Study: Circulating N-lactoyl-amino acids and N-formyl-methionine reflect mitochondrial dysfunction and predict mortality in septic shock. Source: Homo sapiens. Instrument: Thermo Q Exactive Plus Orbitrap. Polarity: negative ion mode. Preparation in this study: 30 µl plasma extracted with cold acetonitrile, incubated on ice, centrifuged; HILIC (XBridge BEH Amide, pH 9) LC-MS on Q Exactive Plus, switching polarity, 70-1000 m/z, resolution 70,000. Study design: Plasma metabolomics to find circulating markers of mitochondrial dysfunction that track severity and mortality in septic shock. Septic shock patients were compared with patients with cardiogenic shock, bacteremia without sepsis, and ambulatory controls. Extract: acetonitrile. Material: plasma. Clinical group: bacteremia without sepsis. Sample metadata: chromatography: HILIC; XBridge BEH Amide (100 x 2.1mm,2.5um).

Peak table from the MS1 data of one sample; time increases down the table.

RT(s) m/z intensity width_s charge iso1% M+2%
164 125.036 3.5e5 12 - - -
164 96.970 2.6e5 11 - - -
164 128.035 1.9e5 36 - - -
164 98.967 9.8e4 10 - - -
164 155.108 9.5e4 21 - - -
164 151.993 6.7e4 24 - - -
164 218.989 6.6e4 19 - - -
164 210.932 4.8e4 9 - - -
166 143.108 7.9e5 24 - - -
166 257.078 7.5e5 12 1 11 -
166 197.022 4.9e5 10 1 6 33
166 165.092 4.4e5 22 1 12 -
166 227.087 2.4e5 16 - - -
166 167.066 2.2e5 16 - - -
166 197.007 2.2e5 17 - - -
166 117.061 2.2e5 9 - - -
166 203.042 1.6e5 9 - - -
166 221.999 1.5e5 19 - - -
166 86.970 1.4e5 23 - - -
166 317.099 1.0e5 12 - - -
166 225.009 7.7e4 20 - - -
166 233.104 6.3e4 11 - - -
166 117.041 6.1e4 17 - - -
166 73.041 5.9e4 26 - - -
166 119.068 5.8e4 23 - - -
166 117.064 5.0e4 22 - - -
166 305.027 4.7e4 14 - - -
166 211.056 3.8e4 7 - - -
166 205.039 3.8e4 10 - - -
166 204.051 3.3e4 11 - - -
166 237.973 3.2e4 14 - - -
167 161.046 7.8e5 15 1 8 -
167 221.067 5.7e5 12 1 8 -
167 110.036 5.6e5 25 1 5 -
167 200.017 5.1e5 17 - - -
167 126.031 3.1e5 25 - - -
167 442.122 2.4e5 11 1 20 -
167 145.025 1.9e5 24 - - -
167 130.011 1.5e5 24 - - -
167 205.035 1.3e5 11 - - -
167 199.038 7.4e4 14 - - -
167 144.967 7.2e4 20 - - -
167 132.066 6.5e4 12 - - -
167 348.104 5.7e4 10 - - -
167 141.044 3.8e4 23 - - -
167 210.088 3.7e4 11 - - -
168 320.074 2.0e5 11 - - -
168 346.089 7.5e4 9 - - -
168 206.018 5.9e4 21 - - -
168 118.051 4.3e4 9 - - -
168 180.926 3.9e4 23 - - -
168 313.025 3.7e4 12 - - -
168 243.104 3.3e4 9 - - -
168 234.048 3.2e4 14 - - -
169 117.059 2.4e5 24 - - -
169 163.061 6.4e4 12 - - -
169 224.041 4.0e4 9 - - -
169 117.074 3.3e4 10 - - -
169 223.082 3.1e4 9 - - -
171 196.048 3.3e5 14 1 19 -
171 178.042 9.1e4 6 - - -
171 155.071 8.5e4 36 - - -
171 249.062 5.1e4 11 - - -
171 132.075 5.0e4 23 - - -
171 252.072 5.0e4 10 - - -
171 155.006 4.3e4 21 - - -
171 229.002 4.0e4 23 - - -
171 207.051 3.5e4 10 - - -
171 241.217 3.0e4 25 - - -
172 203.027 2.8e5 19 - - -
172 172.022 2.7e5 25 - - -
172 436.136 1.6e5 7 1 25 -
172 230.064 1.3e5 16 - - -
172 117.097 1.1e5 20 - - -
172 195.054 9.8e4 11 - - -
172 269.014 9.4e4 20 - - -
172 340.104 8.2e4 7 - - -
172 349.242 5.6e4 21 - - -
172 153.042 5.5e4 11 - - -
172 215.990 4.8e4 15 - - -
172 102.038 4.0e4 89 - - -
172 245.231 3.4e4 14 - - -
172 290.070 3.0e4 11 - - -
173 99.009 8.5e5 26 1 5 -
173 117.060 2.6e5 26 - - -
173 91.030 2.5e5 19 - - -
173 169.012 2.3e5 25 - - -
173 159.077 2.2e5 12 - - -
173 288.049 1.2e5 11 - - -
173 291.059 1.2e5 11 - - -
173 117.014 1.0e5 7 - - -
173 147.977 7.8e4 21 - - -
173 117.070 6.9e4 11 - - -
173 375.106 6.5e4 7 - - -
173 385.077 5.6e4 16 - - -
173 241.995 4.9e4 23 - - -
173 89.991 4.8e4 11 - - -
173 302.042 4.6e4 21 - - -
173 259.043 4.3e4 10 - - -
173 86.982 4.3e4 11 - - -
173 310.031 4.2e4 15 - - -
173 318.096 3.9e4 7 - - -
173 175.014 3.4e4 15 - - -
173 219.099 3.1e4 9 - - -
174 200.033 4.5e5 18 1 11 -
174 236.010 3.0e5 20 1 10 32
174 263.029 2.5e5 18 - - -
174 379.091 1.4e5 15 1 20 53
174 87.012 1.1e5 22 - - -
174 227.054 1.1e5 16 - - -
174 369.080 7.8e4 21 - - -
174 257.992 6.8e4 16 - - -
174 212.129 6.5e4 21 - - -
174 135.065 4.8e4 15 - - -
174 84.029 4.3e4 67 - - -
174 247.032 3.7e4 20 - - -
174 322.029 3.5e4 15 - - -
174 185.033 3.1e4 14 - - -
174 212.981 3.0e4 14 - - -
176 300.039 9.5e4 25 - - -
176 217.089 6.7e4 11 - - -
176 123.056 4.3e4 30 - - -
176 114.936 4.2e4 48 - - -
176 142.992 3.6e4 24 - - -
177 199.059 1.5e5 21 - - -
177 357.110 5.0e4 11 - - -
177 362.119 3.6e4 13 - - -
177 213.078 3.0e4 25 - - -
178 151.061 6.1e5 10 1 6 -
178 133.051 2.3e5 25 - - -
178 127.001 1.9e5 30 - - -
178 117.052 1.8e5 13 - - -
178 152.046 9.3e4 11 - - -
178 240.025 9.3e4 18 - - -
178 320.066 8.6e4 11 - - -
178 125.025 8.6e4 30 - - -
178 319.063 6.8e4 10 - - -
178 154.000 6.8e4 11 - - -
178 91.040 6.6e4 9 - - -
178 363.095 6.4e4 15 - - -
178 243.171 3.6e4 21 - - -
178 216.007 3.4e4 15 - - -
178 817.857 3.0e4 8 - - -
179 131.071 6.0e5 24 - - -
179 284.089 5.2e5 11 1 14 -
179 260.054 1.4e5 18 - - -
179 262.033 7.7e4 18 - - -
179 460.148 6.9e4 10 - - -
179 366.092 5.3e4 11 - - -
179 324.095 5.1e4 11 - - -
179 262.039 4.3e4 11 - - -
179 120.057 4.2e4 31 - - -
179 352.016 3.6e4 14 - - -
179 277.976 3.5e4 15 - - -
179 118.005 3.1e4 24 - - -
181 124.002 2.7e5 63 - - -
181 341.110 1.7e5 11 1 16 -
181 317.066 1.7e5 10 - - -
181 106.041 9.0e4 38 - - -
181 281.089 5.6e4 15 - - -
181 463.147 5.2e4 10 - - -
181 263.054 4.2e4 8 - - -
181 466.133 4.1e4 8 - - -
181 243.039 3.9e4 14 - - -
181 286.974 3.2e4 10 - - -
181 388.074 3.0e4 8 - - -
181 264.032 2.9e4 13 - - -
182 91.030 2.7e5 22 - - -
182 149.047 2.4e5 10 - - -
182 356.099 9.7e4 13 - - -
182 344.085 3.6e4 9 - - -
182 130.041 3.3e4 27 - - -
183 216.034 2.2e5 11 1 22 -
183 146.966 1.0e5 19 - - -
183 362.084 6.3e4 9 - - -
183 203.032 4.1e4 9 - - -
183 101.981 3.8e4 19 - - -
183 240.036 3.4e4 6 - - -
183 266.039 2.9e4 20 - - -
184 94.981 7.6e5 19 - - -
184 177.040 4.1e5 10 - - -
184 159.103 2.5e5 20 - - -
186 141.092 6.6e5 11 1 9 -
186 344.208 6.9e4 11 - - -
186 137.024 5.1e4 35 - - -
186 173.039 4.8e4 30 - - -
186 135.012 4.4e4 7 - - -
186 240.197 4.3e4 10 - - -
186 284.187 4.3e4 9 - - -
187 306.057 7.8e5 11 1 9 -
187 422.121 6.4e5 5 1 17 -
187 428.106 5.3e5 5 1 18 -
187 192.990 1.5e5 5 - - -
187 325.066 1.5e5 6 - - -
187 435.089 1.4e5 6 - - -
187 421.092 7.5e4 5 - - -
187 74.962 6.3e4 25 - - -
188 119.947 1.6e5 6 - - -
188 239.009 7.6e4 6 - - -
188 121.944 5.5e4 5 - - -
